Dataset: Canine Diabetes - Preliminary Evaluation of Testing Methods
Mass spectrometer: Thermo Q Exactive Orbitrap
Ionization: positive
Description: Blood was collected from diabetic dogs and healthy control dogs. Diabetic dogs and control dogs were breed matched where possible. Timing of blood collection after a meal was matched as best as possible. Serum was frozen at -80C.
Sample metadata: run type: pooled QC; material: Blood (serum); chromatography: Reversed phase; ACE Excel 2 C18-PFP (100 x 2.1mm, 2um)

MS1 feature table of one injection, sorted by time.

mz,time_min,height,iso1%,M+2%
107.0485,3.34,3.9e5,-,-
260.1601,3.34,2.8e5,12,-
184.0857,3.34,1.3e6,8,-
160.0966,3.37,2.5e5,-,-
168.0628,3.37,3.5e5,8,-
160.1076,3.40,6.4e5,-,-
146.0809,3.41,3.7e5,7,-
81.5206,3.45,5.9e5,-,-
136.9530,3.45,1.1e6,-,-
83.0216,3.47,4.0e5,-,-
122.5560,3.56,3.7e5,-,-
263.1054,3.56,2.4e5,12,-
282.1188,3.57,1.2e6,13,-
92.5357,3.58,4.1e5,-,-
133.5712,3.59,8.2e5,-,-
190.0462,3.59,5.0e5,-,-
70.0733,3.59,3.9e5,-,-
153.5827,3.59,3.8e5,-,-
124.5659,3.59,3.6e5,-,-
309.0984,3.59,1.5e6,15,11
253.1382,3.59,7.2e5,11,-
277.1488,3.59,3.7e5,26,-
221.0592,3.59,3.5e5,11,-
203.0199,3.59,2.9e5,-,-
164.1277,3.59,2.5e5,-,-
233.1320,3.60,5.2e5,-,-
263.0931,3.60,5.0e5,12,-
235.0482,3.60,4.4e5,11,-
145.0792,3.60,3.4e5,-,-
246.0416,3.60,3.2e5,-,-
230.0693,3.61,5.6e5,-,-
248.0798,3.61,3.6e5,-,-
249.0746,3.61,3.3e5,10,-
195.0603,3.61,5.1e5,-,-
173.0654,3.61,3.6e5,16,16
111.0480,3.62,4.3e5,-,-
102.0427,3.62,2.6e5,-,-
113.5507,3.63,2.9e5,-,-
147.0648,3.63,2.3e5,-,-
169.0467,3.63,2.7e5,-,-
129.0546,3.72,6.0e5,-,-
144.0652,3.76,2.3e5,-,-
221.0915,3.78,2.7e5,12,-
148.0964,4.02,3.2e5,7,-
141.0519,4.02,7.5e5,6,-
120.0386,4.03,3.1e5,-,-
108.5307,4.03,2.5e5,-,-
203.0221,4.03,2.7e5,9,-
119.0701,4.03,2.6e5,-,-
153.0518,4.07,3.7e5,6,-
99.0440,4.17,5.7e5,7,-
262.0372,4.18,2.8e5,-,-
164.9478,4.20,2.3e5,-,-
173.0781,4.21,1.1e6,6,-
151.0962,4.22,4.4e5,-,-
136.9530,4.31,1.1e6,-,-
177.1018,4.31,5.4e5,-,-
145.0492,4.31,3.4e5,7,-
152.9971,4.31,2.4e5,-,-
203.1385,4.34,3.4e5,10,-
162.0070,4.49,2.3e5,-,-
206.1273,4.50,4.0e5,-,-
83.0603,4.53,5.6e5,-,-
226.1043,4.54,4.8e5,11,-
115.0389,4.66,9.4e5,6,-
115.5203,4.66,2.6e5,-,-
105.0032,4.72,3.0e5,-,-
139.9819,4.79,7.8e5,-,-
84.9596,4.83,1.7e6,-,-
125.0024,4.83,2.7e5,-,-
140.0679,4.85,1.3e6,5,-
175.0474,4.85,1.1e6,-,-
148.9755,4.87,1.5e6,-,-
126.9980,4.87,4.4e5,-,-
166.9860,4.87,3.1e5,-,-
120.9807,4.87,1.4e6,-,-
130.9650,4.87,9.7e5,-,-
134.9866,4.87,2.7e5,-,-
122.0574,4.94,1.1e6,-,-
116.9661,5.00,6.2e5,-,-
160.0964,5.01,2.6e5,8,-
99.0032,5.17,3.6e5,-,-
189.1228,5.18,4.8e5,9,-
83.0216,5.42,4.2e5,-,-
184.0601,5.45,2.8e5,11,-
152.0703,5.59,4.4e5,7,-
128.0190,5.60,5.0e5,-,-
122.0191,5.74,5.6e5,-,-
120.0235,5.77,3.8e5,-,-
150.0139,5.82,6.2e5,-,-
169.0968,5.82,2.9e5,-,-
247.1281,5.84,3.2e5,11,-
157.1696,5.88,7.1e5,11,-
130.0078,5.88,3.2e5,-,-
431.3866,5.89,7.7e5,27,34
140.1430,5.89,2.7e5,-,-
122.5470,5.92,3.6e5,-,-
146.1504,5.92,2.9e5,25,-
129.0439,5.94,7.0e5,-,-
120.0386,5.94,2.7e5,-,-
